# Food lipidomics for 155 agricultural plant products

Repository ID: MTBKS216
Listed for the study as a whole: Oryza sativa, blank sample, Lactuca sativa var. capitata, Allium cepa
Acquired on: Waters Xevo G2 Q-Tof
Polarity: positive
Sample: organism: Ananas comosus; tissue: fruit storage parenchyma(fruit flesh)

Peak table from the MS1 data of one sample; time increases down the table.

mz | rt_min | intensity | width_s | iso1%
864.810 | 8.39 | 3.2e2 | 7 | -
862.769 | 8.40 | 4.9e2 | 9 | -
1293.165 | 8.40 | 4.4e2 | 3 | -
1211.312 | 8.40 | 4.0e2 | 4 | -
924.773 | 8.41 | 5.1e2 | 8 | -
966.838 | 8.41 | 4.5e2 | 7 | 36
861.779 | 8.41 | 4.1e2 | 6 | -
850.798 | 8.41 | 3.6e2 | 3 | -
1283.386 | 8.41 | 3.3e2 | 2 | 43
190.962 | 8.42 | 8.1e2 | 7 | -
1231.355 | 8.42 | 7.0e2 | 6 | 97
1205.033 | 8.42 | 4.8e2 | 3 | -
688.495 | 8.42 | 4.8e2 | 3 | -
301.219 | 8.42 | 3.5e2 | 5 | -
692.528 | 8.42 | 3.5e2 | 8 | -
828.711 | 8.42 | 3.5e2 | 7 | -
925.802 | 8.43 | 9.4e2 | 6 | -
1203.550 | 8.44 | 3.5e2 | 4 | -
1205.515 | 8.44 | 2.8e2 | 4 | -
183.152 | 8.45 | 4.5e2 | 4 | -
167.037 | 8.45 | 4.5e2 | 5 | -
1231.337 | 8.45 | 3.6e2 | 5 | -
1249.354 | 8.46 | 9.3e2 | 3 | -
876.802 | 8.46 | 4.7e2 | 2 | -
1234.402 | 8.46 | 3.8e2 | 5 | -
151.124 | 8.46 | 3.8e2 | 3 | -
886.779 | 8.47 | 9.7e2 | 6 | -
863.782 | 8.47 | 5.5e2 | 4 | -
577.516 | 8.47 | 3.9e2 | 3 | -
877.805 | 8.48 | 4.4e2 | 3 | -
279.159 | 8.48 | 3.7e2 | 2 | -
964.842 | 8.48 | 3.6e2 | 4 | -
1247.344 | 8.49 | 9.1e2 | 3 | -
852.789 | 8.49 | 4.3e2 | 2 | -
948.774 | 8.49 | 3.0e2 | 3 | -
170.131 | 8.50 | 1.0e3 | 4 | -
853.721 | 8.50 | 6.5e2 | 6 | -
918.792 | 8.50 | 4.1e2 | 4 | -
878.797 | 8.51 | 5.1e2 | 7 | -
871.585 | 8.51 | 4.6e2 | 3 | -
207.160 | 8.51 | 4.0e2 | 3 | -
904.825 | 8.51 | 3.3e2 | 6 | -
301.219 | 8.51 | 4.3e2 | 3 | -
199.178 | 8.51 | 3.5e2 | 7 | -
1142.376 | 8.52 | 4.9e2 | 4 | -
854.730 | 8.52 | 3.1e2 | 3 | -
812.774 | 8.53 | 4.8e2 | 2 | -
852.768 | 8.53 | 4.6e2 | 3 | -
1145.365 | 8.53 | 2.7e2 | 4 | -
888.807 | 8.54 | 9.4e2 | 7 | -
114.090 | 8.54 | 4.6e2 | 7 | -
167.035 | 8.54 | 3.9e2 | 6 | -
338.341 | 8.54 | 3.0e2 | 3 | -
879.729 | 8.55 | 8.9e2 | 3 | -
190.959 | 8.55 | 7.0e2 | 6 | -
944.822 | 8.55 | 6.5e2 | 3 | 79
823.743 | 8.55 | 5.3e2 | 2 | -
992.885 | 8.55 | 5.3e2 | 3 | -
1005.873 | 8.55 | 4.0e2 | 4 | -
895.717 | 8.55 | 3.0e2 | 5 | -
950.821 | 8.56 | 4.4e2 | 2 | -
129.103 | 8.56 | 4.2e2 | 10 | -
912.805 | 8.56 | 3.0e2 | 7 | -
990.871 | 8.56 | 9.4e2 | 5 | 77
1004.893 | 8.56 | 6.2e2 | 3 | -
824.759 | 8.56 | 5.2e2 | 5 | -
1021.802 | 8.56 | 2.7e2 | 5 | -
147.922 | 8.57 | 4.9e2 | 6 | -
338.350 | 8.57 | 3.4e2 | 7 | -
931.835 | 8.57 | 3.2e2 | 5 | -
114.094 | 8.57 | 3.0e2 | 5 | -
427.381 | 8.59 | 5.5e2 | 7 | -
871.570 | 8.59 | 4.3e2 | 3 | 34
718.527 | 8.59 | 3.3e2 | 13 | -
850.790 | 8.59 | 2.7e2 | 3 | -
929.830 | 8.60 | 9.5e2 | 5 | -
714.498 | 8.60 | 5.0e2 | 5 | -
921.730 | 8.60 | 4.4e2 | 6 | -
1031.898 | 8.60 | 3.2e2 | 6 | -
903.823 | 8.61 | 8.0e2 | 3 | -
971.853 | 8.61 | 5.2e2 | 5 | -
125.105 | 8.61 | 4.2e2 | 6 | -
183.150 | 8.61 | 4.0e2 | 5 | -
129.105 | 8.61 | 2.7e2 | 3 | -
944.844 | 8.62 | 9.9e2 | 10 | -
943.808 | 8.62 | 8.0e2 | 4 | -
970.850 | 8.62 | 5.2e2 | 5 | -
956.822 | 8.62 | 3.4e2 | 5 | -
338.342 | 8.62 | 2.9e2 | 4 | -
1016.885 | 8.63 | 7.4e2 | 6 | -
279.159 | 8.63 | 3.8e2 | 7 | -
169.134 | 8.64 | 9.3e2 | 23 | -
975.849 | 8.64 | 3.5e2 | 3 | -
155.118 | 8.64 | 3.2e2 | 11 | -
686.673 | 8.64 | 2.9e2 | 4 | -
386.399 | 8.65 | 7.4e2 | 4 | -
850.771 | 8.65 | 3.3e2 | 3 | -
693.527 | 8.65 | 2.9e2 | 5 | -
273.261 | 8.66 | 6.5e2 | 4 | -
171.133 | 8.66 | 4.8e2 | 4 | -
